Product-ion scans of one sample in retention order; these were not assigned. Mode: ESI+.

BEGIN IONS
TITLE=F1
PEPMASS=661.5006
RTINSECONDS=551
209.114 51
221.115 66
222.120 9
235.130 84
236.136 15
249.148 11
263.125 100
264.128 15
265.141 12
277.140 7
333.237 23
335.254 10
349.232 23
661.500 10
END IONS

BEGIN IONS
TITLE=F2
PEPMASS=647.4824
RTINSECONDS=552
193.118 23
195.100 27
209.117 45
221.115 61
235.128 65
237.109 99
251.124 100
264.266 42
349.229 25
351.246 19
510.274 26
644.497 40
645.494 69
647.483 37
END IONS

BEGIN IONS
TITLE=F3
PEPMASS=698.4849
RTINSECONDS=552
158.966 11
184.069 52
221.115 12
225.110 16
330.160 14
330.210 20
333.204 100
334.190 12
360.329 15
405.238 14
494.293 11
531.398 15
695.499 16
696.507 11
END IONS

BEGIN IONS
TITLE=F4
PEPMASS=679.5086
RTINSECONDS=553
209.116 100
210.120 18
221.117 27
235.129 54
236.138 10
237.104 9
237.148 13
249.140 10
263.163 9
295.147 10
333.235 9
349.222 9
351.252 8
351.270 9
END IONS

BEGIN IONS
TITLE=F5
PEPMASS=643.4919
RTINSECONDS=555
160.119 8
209.120 7
235.136 7
291.169 9
333.215 9
347.216 9
349.227 12
350.230 9
363.243 32
364.252 10
510.260 15
517.398 9
641.479 20
643.487 100
END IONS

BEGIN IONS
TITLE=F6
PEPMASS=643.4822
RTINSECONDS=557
209.111 6
235.130 13
251.128 5
277.127 5
277.146 6
291.165 6
333.228 17
346.204 6
347.219 17
349.231 7
363.244 35
387.252 6
510.283 14
643.489 100
END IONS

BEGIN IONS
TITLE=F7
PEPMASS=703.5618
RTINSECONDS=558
184.073 100
185.079 9
195.098 12
209.121 5
226.948 9
235.131 8
281.094 13
295.105 6
333.203 42
334.204 14
335.217 21
337.234 7
701.439 5
701.546 25
END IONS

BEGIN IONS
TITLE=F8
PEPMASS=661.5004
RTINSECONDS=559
193.120 15
195.099 15
207.135 30
209.114 24
221.115 28
235.131 51
237.109 16
251.125 100
252.128 12
265.140 12
279.156 14
349.233 34
351.245 13
661.498 11
END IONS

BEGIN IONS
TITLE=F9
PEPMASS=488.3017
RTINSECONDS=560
148.033 22
149.012 23
158.962 50
216.915 30
218.923 33
226.946 49
321.154 24
413.268 76
414.248 23
414.278 33
421.229 100
470.286 97
471.285 25
486.282 42
END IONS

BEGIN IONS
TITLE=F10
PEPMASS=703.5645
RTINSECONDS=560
184.073 100
185.080 4
195.090 3
226.950 12
235.121 5
281.094 6
307.145 4
333.203 19
334.211 5
335.217 4
510.293 4
701.480 4
701.549 12
703.557 4
END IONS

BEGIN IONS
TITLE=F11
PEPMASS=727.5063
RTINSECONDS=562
146.985 22
184.078 19
200.950 16
235.132 22
237.110 31
251.130 27
349.242 16
542.486 91
543.491 29
666.393 16
666.475 100
667.487 44
725.561 98
727.504 31
END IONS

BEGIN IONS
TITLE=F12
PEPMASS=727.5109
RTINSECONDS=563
209.117 18
221.116 17
226.951 15
235.137 13
237.111 27
333.237 13
542.482 59
543.487 31
660.625 22
666.482 100
667.487 51
685.436 19
725.543 81
727.515 31
END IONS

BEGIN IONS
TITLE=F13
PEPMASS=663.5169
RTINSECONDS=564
195.100 14
209.115 100
221.115 71
222.118 10
235.131 75
236.134 10
237.111 80
238.115 13
239.122 9
251.125 55
333.242 16
335.255 16
349.231 17
351.250 23
END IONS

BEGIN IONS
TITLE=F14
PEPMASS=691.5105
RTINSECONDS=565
221.115 23
223.095 57
223.131 37
226.947 17
235.133 61
236.131 12
237.142 15
281.134 36
295.150 100
296.157 17
309.166 12
323.184 14
349.232 19
363.247 13
END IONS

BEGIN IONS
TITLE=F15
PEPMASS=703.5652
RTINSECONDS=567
158.963 4
184.074 100
185.077 9
216.924 3
226.953 16
235.138 3
247.128 4
333.205 12
334.214 3
335.221 6
510.284 8
569.381 3
615.469 3
701.540 5
END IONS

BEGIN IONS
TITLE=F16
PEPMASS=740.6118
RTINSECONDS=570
156.114 3
158.963 3
165.198 3
200.948 4
421.252 3
454.302 4
672.462 3
672.624 100
673.484 6
673.531 8
673.630 54
674.535 4
674.635 12
738.560 5
END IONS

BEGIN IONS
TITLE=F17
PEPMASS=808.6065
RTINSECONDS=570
124.113 7
147.116 6
155.103 7
184.132 7
245.219 12
263.239 8
266.148 6
328.254 8
514.359 16
515.377 7
672.619 100
673.513 6
673.625 37
674.626 16
END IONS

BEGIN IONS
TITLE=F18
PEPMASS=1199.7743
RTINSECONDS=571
284.907 2
421.227 3
544.819 2
702.483 2
901.143 2
1197.693 4
1197.792 4
1199.782 100
END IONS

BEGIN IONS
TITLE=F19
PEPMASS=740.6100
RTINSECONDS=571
137.081 2
416.270 3
672.471 5
672.620 100
673.497 4
673.630 51
674.387 3
674.622 14
675.636 3
738.550 5
END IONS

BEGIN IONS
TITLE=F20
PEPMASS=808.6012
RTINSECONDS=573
184.073 5
209.115 5
216.922 3
221.101 3
263.236 4
292.230 4
351.246 4
372.238 3
514.381 9
672.460 5
672.626 100
673.466 4
673.629 47
674.617 11
END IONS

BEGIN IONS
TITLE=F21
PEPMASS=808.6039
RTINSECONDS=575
135.005 2
158.965 4
172.142 2
226.946 3
328.241 3
379.211 3
423.229 3
514.365 2
515.378 3
672.501 6
672.626 100
673.455 2
673.633 55
674.629 15
END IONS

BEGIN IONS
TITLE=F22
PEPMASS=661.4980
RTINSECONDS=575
209.086 28
209.116 65
210.121 14
221.113 75
235.130 100
237.109 59
251.124 30
263.126 18
263.165 19
265.137 22
333.238 37
349.235 33
351.243 15
661.501 16
END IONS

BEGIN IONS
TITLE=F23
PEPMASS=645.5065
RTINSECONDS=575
223.080 8
235.121 7
252.270 8
261.152 7
264.266 14
282.291 7
349.229 9
351.250 11
363.235 7
510.280 24
511.276 11
643.433 7
643.484 9
645.508 100
END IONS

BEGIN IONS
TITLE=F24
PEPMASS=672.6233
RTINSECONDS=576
671.504 1
672.379 1
672.624 100
END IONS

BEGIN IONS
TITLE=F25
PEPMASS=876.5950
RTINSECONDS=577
158.963 100
192.139 4
209.118 6
216.918 4
226.951 92
235.129 5
347.214 4
379.258 5
419.237 4
432.260 4
449.280 4
450.250 4
672.624 37
673.626 16
END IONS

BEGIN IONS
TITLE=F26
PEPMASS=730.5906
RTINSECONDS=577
146.982 6
184.076 17
226.951 9
263.163 6
363.211 11
487.295 6
544.486 10
660.626 12
661.612 8
672.487 8
672.631 100
673.626 32
674.617 13
686.423 6
END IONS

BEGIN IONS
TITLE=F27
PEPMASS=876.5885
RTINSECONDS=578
158.922 11
158.966 95
209.117 5
223.128 6
226.873 5
226.905 9
226.953 100
237.117 6
333.231 5
564.355 6
672.540 6
672.627 35
673.631 21
674.628 6
END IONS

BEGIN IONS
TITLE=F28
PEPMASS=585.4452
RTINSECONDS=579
216.926 4
226.953 7
242.844 4
247.107 4
322.238 7
331.182 5
331.220 6
333.240 6
421.217 4
529.365 6
530.343 4
582.262 5
583.493 6
585.447 100
END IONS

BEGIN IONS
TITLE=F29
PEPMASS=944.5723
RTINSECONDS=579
158.964 35
159.968 3
216.924 5
226.950 100
227.950 3
291.153 2
294.934 9
432.286 2
672.630 11
673.609 5
674.611 3
END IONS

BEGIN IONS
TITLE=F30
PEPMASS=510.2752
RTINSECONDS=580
198.229 4
508.256 8
508.570 5
510.278 100
END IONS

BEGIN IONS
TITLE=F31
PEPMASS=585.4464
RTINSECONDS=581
226.950 7
235.228 5
257.159 6
258.159 8
268.934 5
322.229 6
331.221 19
332.243 7
421.164 5
421.238 6
453.355 5
529.341 6
529.406 9
585.449 100
END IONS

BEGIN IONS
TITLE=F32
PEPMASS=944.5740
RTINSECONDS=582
158.963 29
159.964 2
216.922 4
226.951 100
227.957 4
270.980 3
294.940 10
672.625 14
673.609 2
END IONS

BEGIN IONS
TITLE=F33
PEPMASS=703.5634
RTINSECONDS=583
184.073 100
185.076 4
226.950 20
247.129 4
331.181 4
332.193 4
333.194 4
335.221 13
336.222 3
510.263 5
615.473 3
700.539 3
701.516 3
703.572 6
END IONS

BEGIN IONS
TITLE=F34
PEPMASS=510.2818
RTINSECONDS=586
135.009 4
283.258 5
304.942 4
402.273 5
508.274 7
508.570 8
510.276 100
END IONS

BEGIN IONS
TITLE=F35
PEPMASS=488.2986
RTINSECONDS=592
158.947 6
158.975 5
216.920 8
221.052 4
226.953 12
305.295 4
321.147 7
413.265 13
421.195 4
421.228 10
470.253 4
470.292 10
486.433 4
488.292 100
END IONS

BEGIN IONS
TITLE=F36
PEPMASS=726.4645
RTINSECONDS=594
685.435 100
686.439 45
687.441 11
END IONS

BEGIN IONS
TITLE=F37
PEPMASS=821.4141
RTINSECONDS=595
157.081 3
216.921 4
226.947 8
265.145 3
335.256 3
352.895 3
421.226 6
685.212 4
685.304 6
685.436 100
686.440 47
687.435 10
688.444 6
727.452 3
END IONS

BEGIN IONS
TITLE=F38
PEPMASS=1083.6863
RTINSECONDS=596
158.960 3
216.927 4
226.951 16
294.930 2
321.144 3
362.925 2
420.884 2
421.112 2
421.230 100
422.236 18
423.240 4
685.420 2
END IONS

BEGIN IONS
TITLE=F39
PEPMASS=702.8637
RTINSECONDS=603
158.965 25
184.072 88
185.080 7
216.914 3
226.952 100
227.961 6
294.942 5
335.220 13
336.229 5
362.900 4
362.933 10
364.927 3
430.928 3
510.276 5
END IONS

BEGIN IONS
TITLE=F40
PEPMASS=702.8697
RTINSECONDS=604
158.919 3
158.965 29
184.073 100
185.077 6
200.958 3
226.950 88
227.957 4
294.936 10
335.218 20
336.220 3
362.930 4
487.316 4
510.274 8
511.274 3
END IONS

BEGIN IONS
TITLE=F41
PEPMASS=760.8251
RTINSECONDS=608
158.966 30
184.075 13
200.955 11
216.924 75
218.924 13
221.118 7
226.951 100
235.131 14
294.942 12
352.885 10
363.211 14
420.869 8
421.225 10
510.298 10
END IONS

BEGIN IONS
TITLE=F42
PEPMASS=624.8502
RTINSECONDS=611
158.966 11
216.925 23
218.918 15
226.951 37
421.240 6
455.980 5
477.979 8
510.274 11
511.280 7
540.015 17
541.020 6
621.926 7
622.031 100
623.033 21
END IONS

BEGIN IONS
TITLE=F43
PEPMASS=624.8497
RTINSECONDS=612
158.963 18
216.927 21
218.923 7
226.950 33
455.992 7
457.977 6
475.996 8
510.281 14
540.003 16
558.035 6
621.929 6
622.030 100
622.973 7
623.025 11
END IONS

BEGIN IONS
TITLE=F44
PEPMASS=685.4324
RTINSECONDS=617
161.138 4
216.900 6
216.926 16
218.916 5
226.944 9
226.957 9
301.212 14
315.195 23
316.200 8
317.203 12
319.223 30
336.923 6
683.528 12
685.435 100
END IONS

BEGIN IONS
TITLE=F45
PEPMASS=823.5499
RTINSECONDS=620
158.940 9
158.963 12
226.952 22
301.208 13
319.223 33
421.236 13
422.239 12
686.638 100
687.476 10
687.577 86
687.632 45
688.574 34
688.650 12
689.568 10
END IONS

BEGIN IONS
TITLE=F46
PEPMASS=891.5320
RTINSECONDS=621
158.963 67
200.951 4
216.919 6
218.910 5
226.950 100
319.226 4
494.266 4
494.291 4
510.293 4
590.335 3
686.637 9
687.372 4
687.553 11
688.575 6
END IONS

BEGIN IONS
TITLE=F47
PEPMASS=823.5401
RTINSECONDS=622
158.968 27
226.954 25
301.209 12
319.223 56
320.239 11
421.196 10
421.236 13
686.614 32
686.653 43
687.568 100
687.645 50
688.532 19
688.577 37
689.539 8
END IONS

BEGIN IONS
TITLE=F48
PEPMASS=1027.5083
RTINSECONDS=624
158.965 26
216.923 4
226.951 100
227.953 3
228.963 3
294.889 3
294.941 10
352.893 3
362.919 6
365.127 4
420.885 3
687.577 3
687.654 4
688.574 5
END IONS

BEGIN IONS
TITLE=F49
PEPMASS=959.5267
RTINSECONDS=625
158.925 2
158.963 36
159.964 3
216.921 4
226.951 100
227.956 7
294.940 18
412.853 3
421.216 3
686.608 4
686.660 5
687.559 5
687.590 7
689.581 3
END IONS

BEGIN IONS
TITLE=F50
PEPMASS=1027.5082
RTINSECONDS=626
158.965 24
216.924 2
226.952 100
227.956 4
270.986 2
294.936 10
301.209 2
362.922 2
430.920 3
494.243 2
687.571 6
688.570 3
END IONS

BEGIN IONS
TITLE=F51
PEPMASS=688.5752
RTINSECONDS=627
158.967 8
216.924 8
226.948 11
301.211 17
319.224 100
320.225 25
685.430 17
685.514 14
686.012 9
686.438 17
686.500 14
686.560 10
686.644 85
688.570 51
END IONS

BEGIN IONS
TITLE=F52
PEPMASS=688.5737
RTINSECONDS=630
216.920 5
226.948 14
301.217 22
319.149 6
319.223 100
320.229 22
494.289 6
685.438 15
685.509 29
686.009 11
686.437 20
686.510 17
686.633 66
688.577 49
END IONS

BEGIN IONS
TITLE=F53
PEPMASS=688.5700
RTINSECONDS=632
216.919 8
226.946 8
301.213 21
317.210 9
319.223 100
320.229 14
685.457 23
685.506 40
686.017 19
686.443 27
686.520 21
686.636 63
687.015 7
688.577 39
END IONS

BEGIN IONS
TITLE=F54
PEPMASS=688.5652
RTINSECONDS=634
226.951 6
301.218 21
317.206 9
319.223 100
320.225 14
685.438 20
685.504 41
686.006 29
686.442 19
686.510 15
686.561 15
686.644 68
687.004 10
688.573 28
END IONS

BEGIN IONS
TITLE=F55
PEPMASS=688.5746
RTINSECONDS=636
216.923 7
226.950 14
301.214 23
319.224 59
320.226 12
685.505 37
685.903 5
685.983 15
686.015 16
686.437 28
686.517 25
686.638 100
687.003 6
688.574 34
END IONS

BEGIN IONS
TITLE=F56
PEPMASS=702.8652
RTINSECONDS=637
158.964 27
184.074 49
185.066 3
200.946 5
226.950 100
227.953 5
228.947 4
294.903 2
294.930 3
362.927 7
430.911 2
510.284 4
END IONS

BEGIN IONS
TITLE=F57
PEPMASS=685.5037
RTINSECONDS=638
173.162 3
200.953 3
216.922 5
218.916 5
226.950 10
274.865 3
301.214 6
317.207 9
319.140 3
319.223 30
320.232 5
421.235 4
494.273 3
685.503 100
END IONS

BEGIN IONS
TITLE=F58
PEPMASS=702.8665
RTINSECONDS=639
158.966 29
184.073 49
185.078 3
226.886 4
226.951 100
227.958 7
294.935 7
335.216 3
362.920 9
421.228 4
430.927 4
495.283 3
510.157 4
510.249 3
END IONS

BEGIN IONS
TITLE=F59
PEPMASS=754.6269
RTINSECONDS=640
216.924 16
226.954 16
319.213 33
686.540 15
686.637 100
687.545 37
687.581 46
687.648 54
688.572 22
709.374 12
710.384 47
711.389 72
712.386 23
713.364 14
END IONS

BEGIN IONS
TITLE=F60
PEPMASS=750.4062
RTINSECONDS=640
135.009 8
158.967 7
216.926 7
226.952 23
270.973 8
351.232 6
410.857 7
421.218 8
686.631 22
709.305 19
709.388 100
710.385 52
711.382 73
712.383 22
END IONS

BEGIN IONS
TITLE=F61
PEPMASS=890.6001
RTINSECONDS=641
122.984 5
135.006 8
158.963 89
216.926 11
218.915 5
225.114 5
226.950 100
238.116 5
282.964 6
344.880 5
420.879 5
494.273 5
686.603 8
686.645 12
END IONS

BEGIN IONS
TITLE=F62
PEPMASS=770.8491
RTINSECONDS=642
158.967 17
162.053 3
176.071 2
226.952 100
227.955 5
294.942 6
319.232 2
362.923 16
430.915 8
498.907 4
510.262 4
END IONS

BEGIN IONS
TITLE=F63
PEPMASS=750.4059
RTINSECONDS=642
158.965 4
216.924 8
226.950 15
270.970 4
319.226 5
686.534 5
686.634 19
693.338 6
709.221 6
709.382 100
710.385 44
711.380 57
712.392 22
713.359 5
END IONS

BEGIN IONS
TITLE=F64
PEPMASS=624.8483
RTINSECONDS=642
158.967 13
216.919 31
218.922 5
226.951 33
421.213 6
421.246 7
477.997 5
510.283 11
540.012 5
621.862 6
621.904 5
622.028 100
622.986 7
623.029 14
END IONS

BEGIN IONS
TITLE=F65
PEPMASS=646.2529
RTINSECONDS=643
134.996 6
158.965 8
176.075 6
226.932 6
226.957 10
264.228 11
264.268 15
265.277 5
270.967 6
421.218 6
510.278 100
511.228 7
511.284 31
580.965 6
END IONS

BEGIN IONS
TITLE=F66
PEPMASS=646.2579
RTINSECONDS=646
135.006 6
142.943 6
158.967 8
179.156 5
226.915 5
226.956 10
264.271 10
317.210 5
333.213 6
373.229 8
510.218 11
510.278 100
511.194 7
511.286 22
END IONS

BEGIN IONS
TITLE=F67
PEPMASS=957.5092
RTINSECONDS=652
158.965 36
226.952 100
294.937 5
317.189 4
317.214 6
352.900 5
421.192 4
430.924 4
474.944 4
510.287 6
685.548 12
686.442 5
686.569 9
686.641 6
END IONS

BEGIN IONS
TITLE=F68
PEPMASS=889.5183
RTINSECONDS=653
134.999 9
158.963 72
159.970 5
218.916 5
226.953 100
317.197 15
334.244 5
421.244 6
480.850 7
510.260 6
566.847 5
685.556 15
686.629 6
687.550 5
END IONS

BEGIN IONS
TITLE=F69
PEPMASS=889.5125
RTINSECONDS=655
158.964 66
200.955 5
226.953 100
227.951 5
312.038 4
317.210 9
352.885 5
510.272 8
685.512 5
685.559 16
686.547 6
686.664 4
824.499 4
825.514 4
END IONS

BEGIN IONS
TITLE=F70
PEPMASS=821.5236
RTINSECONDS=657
158.953 11
226.951 18
270.986 8
317.210 100
318.205 18
319.224 11
421.221 27
685.364 8
685.449 11
685.548 75
686.549 54
686.643 28
687.558 26
687.637 17
END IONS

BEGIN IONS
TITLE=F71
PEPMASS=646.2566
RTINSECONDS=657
135.007 4
158.965 8
216.921 7
226.954 12
236.980 5
264.272 7
282.254 5
338.108 4
508.260 6
509.148 4
510.281 100
510.967 5
511.191 5
511.291 26
END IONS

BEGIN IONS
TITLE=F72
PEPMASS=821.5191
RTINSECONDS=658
109.097 10
135.001 8
226.951 18
270.971 8
317.209 100
318.190 11
318.219 19
421.186 7
421.231 36
685.428 17
685.549 97
686.565 37
686.627 21
687.559 10
END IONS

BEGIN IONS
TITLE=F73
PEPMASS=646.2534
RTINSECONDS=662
120.000 5
158.959 7
174.011 5
177.071 5
228.955 5
238.938 5
308.945 7
508.264 5
510.168 13
510.282 100
511.277 25
512.274 5
END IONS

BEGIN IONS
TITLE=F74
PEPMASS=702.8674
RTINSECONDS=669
158.966 25
184.074 16
226.951 100
227.961 4
228.961 2
294.909 3
294.944 5
337.246 2
362.926 12
430.923 4
510.277 3
END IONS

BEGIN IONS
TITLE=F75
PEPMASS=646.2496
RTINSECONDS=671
158.965 7
226.952 11
247.099 5
508.272 12
510.172 7
510.217 13
510.275 100
511.225 9
511.290 19
512.281 7
END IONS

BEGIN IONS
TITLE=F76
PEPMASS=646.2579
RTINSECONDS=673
153.013 5
158.967 5
226.950 8
373.247 7
508.265 19
510.280 100
511.270 17
512.278 6
END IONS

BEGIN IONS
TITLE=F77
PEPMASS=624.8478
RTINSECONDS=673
135.003 7
158.965 22
216.916 23
218.922 11
226.901 7
226.954 42
270.983 6
294.937 6
421.224 17
510.279 34
511.275 9
540.011 11
622.028 100
623.019 22
END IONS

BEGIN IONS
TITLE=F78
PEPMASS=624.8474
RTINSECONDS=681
216.923 20
218.924 6
226.955 24
421.229 19
477.977 7
510.226 7
510.283 15
511.260 6
539.996 12
578.242 5
621.862 6
621.919 8
622.026 100
623.033 22
END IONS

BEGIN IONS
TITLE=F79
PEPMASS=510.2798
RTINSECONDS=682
172.036 6
177.013 3
283.259 3
323.123 3
466.292 3
484.342 3
492.259 4
507.315 3
508.277 5
510.281 100
END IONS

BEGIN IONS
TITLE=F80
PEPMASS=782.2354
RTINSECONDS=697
146.974 7
158.970 15
226.947 30
233.074 7
270.979 9
362.924 12
510.281 100
511.278 23
512.288 9
644.561 15
646.154 6
646.254 17
647.268 10
714.521 6
END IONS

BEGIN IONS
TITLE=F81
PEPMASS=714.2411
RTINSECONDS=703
158.964 6
179.067 6
226.948 23
270.997 6
343.216 6
349.231 6
454.293 6
494.285 7
510.148 7
510.276 100
511.290 28
512.177 6
644.589 12
646.252 26
END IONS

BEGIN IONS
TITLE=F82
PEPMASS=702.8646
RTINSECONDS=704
158.965 24
184.073 17
226.950 100
227.954 3
294.934 8
362.927 9
430.908 3
700.574 2
700.652 15
END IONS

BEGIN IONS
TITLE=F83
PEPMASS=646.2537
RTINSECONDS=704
135.006 7
158.968 7
226.953 13
240.969 8
264.261 4
373.245 4
442.873 4
508.254 6
510.194 7
510.278 100
511.284 23
512.293 9
513.304 5
END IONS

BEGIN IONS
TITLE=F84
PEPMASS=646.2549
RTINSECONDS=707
149.092 5
158.966 13
264.246 5
508.258 8
510.114 5
510.186 10
510.282 100
511.282 34
512.257 6
646.246 6
END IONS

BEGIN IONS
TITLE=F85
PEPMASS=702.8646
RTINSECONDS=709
158.964 27
184.048 4
184.075 8
226.951 100
227.957 5
294.941 8
362.914 8
430.911 3
700.656 22
END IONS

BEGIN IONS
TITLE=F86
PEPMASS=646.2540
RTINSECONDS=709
135.002 4
158.964 4
226.956 9
241.055 4
264.268 4
372.935 5
469.004 5
508.258 15
510.146 6
510.280 100
511.278 29
512.301 5
644.598 5
END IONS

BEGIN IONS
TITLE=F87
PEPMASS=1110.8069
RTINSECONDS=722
158.959 8
226.952 100
294.934 16
329.230 7
362.877 11
362.919 39
430.916 74
431.918 10
498.904 30
566.889 30
634.862 12
702.860 11
838.798 7
838.860 8
END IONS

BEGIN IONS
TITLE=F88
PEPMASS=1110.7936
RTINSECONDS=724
158.962 13
226.949 77
227.959 10
270.980 12
294.939 15
362.924 40
430.913 100
498.902 34
510.273 11
566.780 10
566.872 20
634.875 14
702.869 12
770.844 10
END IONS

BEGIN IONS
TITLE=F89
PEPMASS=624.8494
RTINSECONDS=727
158.964 15
200.955 6
216.921 14
218.915 8
226.952 18
352.898 5
413.971 5
477.985 5
510.277 9
511.294 4
540.005 9
558.029 5
622.031 100
623.038 14
END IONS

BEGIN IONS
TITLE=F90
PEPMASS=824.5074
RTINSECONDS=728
158.960 5
200.948 8
216.921 15
218.912 4
226.952 33
270.977 8
305.976 4
352.821 4
542.246 91
542.482 6
543.251 27
544.259 8
666.470 4
824.501 100
END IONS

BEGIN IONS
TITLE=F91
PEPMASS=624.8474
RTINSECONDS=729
158.963 16
200.953 8
216.924 17
218.921 7
226.948 24
393.968 7
477.980 8
510.283 14
540.004 21
541.013 7
558.021 7
560.263 12
622.027 100
623.029 21
END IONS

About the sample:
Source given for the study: animalia
Instrument: maXis
Preparation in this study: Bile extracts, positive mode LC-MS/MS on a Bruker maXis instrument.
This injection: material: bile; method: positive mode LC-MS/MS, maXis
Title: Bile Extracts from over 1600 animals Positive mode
